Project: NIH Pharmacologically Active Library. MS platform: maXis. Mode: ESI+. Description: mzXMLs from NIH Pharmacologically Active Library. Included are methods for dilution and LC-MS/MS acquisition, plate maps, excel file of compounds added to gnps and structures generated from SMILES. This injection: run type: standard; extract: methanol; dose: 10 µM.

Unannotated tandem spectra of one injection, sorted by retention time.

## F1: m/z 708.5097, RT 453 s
mz,intensity
495.2624,100
663.4487,64
607.3915,61
608.3943,51
551.3301,42
705.4911,40
706.4865,38
440.2052,36
496.2724,30
439.2024,29
552.3265,28
706.9631,26
113.0711,25
679.4624,25
376.8032,24
411.2456,23
496.3043,23
520.2659,22

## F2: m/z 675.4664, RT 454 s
mz,intensity
675.4622,100
495.2639,27
607.3947,26
551.3152,19
327.0778,18
520.2439,17
113.1048,15
640.8213,14
200.1112,13
184.8886,13
313.2036,13
383.1414,12
275.0583,12
607.4402,12
137.1343,12
185.1774,11
230.9139,11
365.1342,11

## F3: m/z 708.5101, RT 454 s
mz,intensity
551.3311,100
384.1440,69
495.2690,63
439.2037,58
519.2404,45
383.1422,43
440.2087,41
607.3761,40
109.0336,38
552.3321,36
669.4671,31
705.4758,31
688.4892,30
108.0797,30
705.5082,30
259.8078,28
403.2364,26
327.0878,26

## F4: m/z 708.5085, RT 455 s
mz,intensity
495.2629,100
551.3192,65
439.2019,62
608.3872,60
607.3893,59
663.4513,52
383.1425,52
440.2023,50
705.4791,45
496.2629,36
705.5193,36
492.0632,35
700.7931,35
267.8017,35
706.4883,34
706.9769,33
251.0508,31
521.2745,31

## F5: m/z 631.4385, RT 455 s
mz,intensity
631.4354,100
149.0475,10
349.1345,9
280.0883,8
298.2576,8
615.5013,8
292.8685,8
481.3103,7
629.4298,7
509.4099,7
149.0937,7
392.2531,7
587.4316,7
184.8895,7
225.0428,7
530.4482,7
446.2629,7
356.0634,6

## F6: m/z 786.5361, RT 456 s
mz,intensity
122.0968,100
123.0960,48
495.2759,37
125.0907,31
551.3169,28
124.0862,26
307.2510,26
607.4145,25
383.7498,21
784.1815,20
107.0754,19
783.6019,18
278.1299,18
607.3816,17
68.9816,17
106.0655,16
308.0784,16
527.3266,16

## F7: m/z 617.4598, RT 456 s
mz,intensity
497.2804,100
477.1429,98
615.4263,91
276.0592,88
161.1259,84
149.1399,80
389.0157,80
615.5606,80
223.0874,79
498.2814,79
390.2847,77
468.4680,75
613.5426,73
281.1819,71
284.2876,71
462.1098,68
519.2589,68
565.5459,68

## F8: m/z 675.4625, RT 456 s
mz,intensity
675.4622,100
439.2014,68
551.3287,65
495.2672,61
672.4289,49
519.2509,48
383.1402,37
415.1936,31
199.1240,29
458.2889,29
315.2497,25
178.9737,24
607.3903,24
117.0868,24
337.1198,24
239.1180,23
283.1478,23
478.2717,23

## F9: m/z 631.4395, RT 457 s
mz,intensity
631.4371,100
190.1312,20
622.0965,20
605.3082,19
294.0074,18
232.8961,18
629.0922,17
336.3238,17
496.1249,17
127.0326,16
178.2024,16
629.4103,16
600.3483,15
184.8936,15
354.2257,15
435.4116,15
585.4607,15
409.2416,14

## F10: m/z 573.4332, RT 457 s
mz,intensity
573.4326,100
447.3240,33
415.3119,27
519.2573,27
291.0628,26
401.2047,25
128.9533,25
309.7822,25
242.9280,24
219.0247,24
513.5062,24
213.0686,23
111.1154,22
536.9178,22
408.2397,22
395.2708,21
370.2903,20
203.1833,20

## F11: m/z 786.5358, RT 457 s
mz,intensity
122.0950,100
123.0934,58
551.3156,42
391.2174,37
107.0720,36
299.1418,27
107.0867,26
474.9046,25
607.3937,25
420.2461,24
495.2684,24
411.2371,24
496.2749,24
691.2999,24
124.0977,23
565.2812,23
426.4296,22
129.9906,22

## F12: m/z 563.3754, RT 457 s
mz,intensity
563.3760,100
561.3769,35
132.0820,27
157.1092,24
223.1143,24
528.6486,24
101.0590,22
305.2068,21
521.4023,21
147.9586,20
157.0219,20
184.8853,20
560.5144,20
231.1589,19
323.2154,19
386.2220,19
371.3712,18
278.3193,18

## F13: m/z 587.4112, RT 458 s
mz,intensity
587.4155,100
519.2659,17
129.9861,14
275.1872,14
311.3221,12
463.7676,12
238.2880,12
184.8796,11
240.0641,11
557.6462,11
518.8060,11
520.2648,10
216.1418,10
392.4113,10
420.0301,10
412.4369,10
310.2204,9
585.4288,9

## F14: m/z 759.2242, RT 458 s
mz,intensity
281.0505,100
341.0190,67
415.0364,48
282.0493,42
148.0701,40
359.0285,38
299.0561,37
225.0447,36
519.2603,31
757.5208,30
155.9464,29
191.1371,29
757.0771,29
189.1090,28
418.0663,28
158.9633,27
268.0073,27
94.0636,27

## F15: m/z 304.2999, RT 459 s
mz,intensity
212.2384,100
247.1183,44
91.0542,43
301.9125,41
120.0887,40
262.1453,37
102.9889,34
141.0471,33
103.9952,33
191.1673,32
132.0912,30
270.1914,30
302.2411,29
272.1448,26
264.0177,25
149.0768,22
227.1428,19
151.0175,12

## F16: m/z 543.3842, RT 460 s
mz,intensity
543.3867,100
505.3485,17
445.2554,16
71.0098,15
283.2653,15
433.1926,15
183.0466,15
489.3786,15
305.1199,14
103.0233,14
519.2910,13
186.9910,13
541.8408,13
216.9208,12
128.0554,12
311.0868,12
521.1204,12
250.0775,12

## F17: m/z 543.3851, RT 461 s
mz,intensity
543.3846,100
541.2802,21
402.3376,17
541.4370,17
105.0676,17
498.4061,17
429.2372,16
498.2906,16
184.8877,15
497.3846,15
161.1185,15
522.4387,15
369.3219,14
154.9537,14
527.4091,14
177.1651,13
263.2711,13
271.2163,13

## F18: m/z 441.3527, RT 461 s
mz,intensity
441.3493,100
353.6790,30
186.0939,28
151.1520,27
298.1443,26
356.3190,25
191.1452,24
377.6764,24
203.1578,24
233.1543,24
225.2032,23
184.8942,21
224.0041,21
364.0966,21
139.9972,21
343.0365,21
150.9783,20
264.0338,20

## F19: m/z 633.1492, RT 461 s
mz,intensity
633.1508,100
631.4380,67
609.4775,35
146.1051,32
194.0149,31
355.0915,29
330.3137,29
630.4274,29
299.0657,28
630.5867,27
191.0681,25
357.3002,25
301.0578,25
195.0698,24
160.1095,23
421.9042,23
611.5233,23
215.1217,23

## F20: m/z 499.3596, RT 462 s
mz,intensity
499.3592,100
184.8918,23
135.1126,19
460.9855,16
287.1575,13
133.1042,13
454.3391,13
107.9680,12
407.2429,12
90.9738,11
341.9499,11
256.0360,11
329.1536,11
331.1969,11
471.2898,10
481.3761,10
484.3895,10
497.2773,10

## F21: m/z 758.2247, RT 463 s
mz,intensity
281.0559,100
344.9744,69
429.0851,65
360.0247,61
147.0664,58
149.0462,58
299.0619,56
356.0715,50
392.8843,45
282.0455,44
327.9630,44
301.0572,40
415.0434,38
167.0502,36
284.0395,36
677.9474,36
360.0557,36
194.1535,35

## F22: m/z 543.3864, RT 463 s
mz,intensity
543.3884,100
184.8873,39
483.1682,39
292.1878,38
293.1412,35
327.1814,34
540.3286,32
172.0760,32
284.2710,30
229.0877,30
540.8496,29
329.2619,28
208.1756,28
109.1001,27
541.5719,27
273.7988,26
283.2652,26
397.2867,26

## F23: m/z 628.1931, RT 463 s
mz,intensity
285.0107,100
359.0301,88
267.0013,86
355.0708,81
299.0677,78
223.0640,78
149.0454,67
225.0434,63
268.0038,48
356.0684,44
227.0348,40
207.0379,38
217.2139,37
281.0510,36
167.0543,33
625.0188,31
212.0558,30
168.0505,29

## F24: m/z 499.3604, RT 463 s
mz,intensity
499.3603,100
122.0993,31
147.1150,27
444.8357,25
497.3842,24
378.7333,23
215.1276,23
184.0254,22
259.2115,22
108.0756,21
412.9301,21
344.3540,21
356.3680,21
109.1043,20
161.1413,20
184.8934,20
392.0486,19
485.3715,19

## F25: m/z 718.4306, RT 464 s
mz,intensity
260.1390,100
203.0809,31
261.1462,26
162.0916,25
172.0774,23
203.1182,15
146.0612,14
497.2731,12
385.2372,9
147.0604,9
495.2463,9
252.8898,8
192.8414,8
194.1592,8
200.0015,7
496.4222,7
262.1519,7
263.1615,7

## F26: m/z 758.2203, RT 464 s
mz,intensity
281.0525,100
299.0612,71
359.0236,63
265.0163,48
282.0482,42
283.0499,40
327.9648,38
341.0099,36
356.0777,35
415.0326,34
345.9810,31
756.0862,31
360.0351,30
288.2954,30
355.0695,30
117.0999,29
221.0877,29
475.9915,28

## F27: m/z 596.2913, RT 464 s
mz,intensity
596.2894,100
497.2654,12
498.2713,7
250.1689,7
359.0294,6
441.2362,6
497.2987,6
243.9622,6
389.2556,6
472.3060,6
516.5372,6
581.5043,6
100.0193,5
332.1721,5
500.3767,5
593.3906,5
593.4825,5
309.2151,5

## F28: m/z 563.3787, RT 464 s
mz,intensity
563.3770,100
561.3923,45
561.4017,27
561.6814,25
504.2307,22
135.1257,22
245.2198,21
255.1516,21
291.8735,21
393.2160,21
197.0961,20
258.9969,20
519.3502,20
561.3592,20
561.8560,20
537.4117,20
217.1935,19
250.1783,19

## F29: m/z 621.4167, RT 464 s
mz,intensity
621.4144,100
301.2524,26
619.4258,26
190.1230,24
252.9310,24
311.3022,24
477.3369,24
116.0297,22
226.0942,22
455.1797,22
116.0147,21
184.8877,21
338.3381,21
379.1517,21
534.1632,20
245.7686,20
277.2943,19
361.1292,19

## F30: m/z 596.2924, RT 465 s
mz,intensity
596.2906,100
497.2732,23
184.8852,8
441.2168,8
442.2222,8
498.2795,7
526.2952,5
553.0314,5
509.2761,5
283.2723,5
593.3569,5
135.0934,5
238.1715,4
481.2807,4
228.1611,4
95.0682,4
111.0781,4
170.0978,4
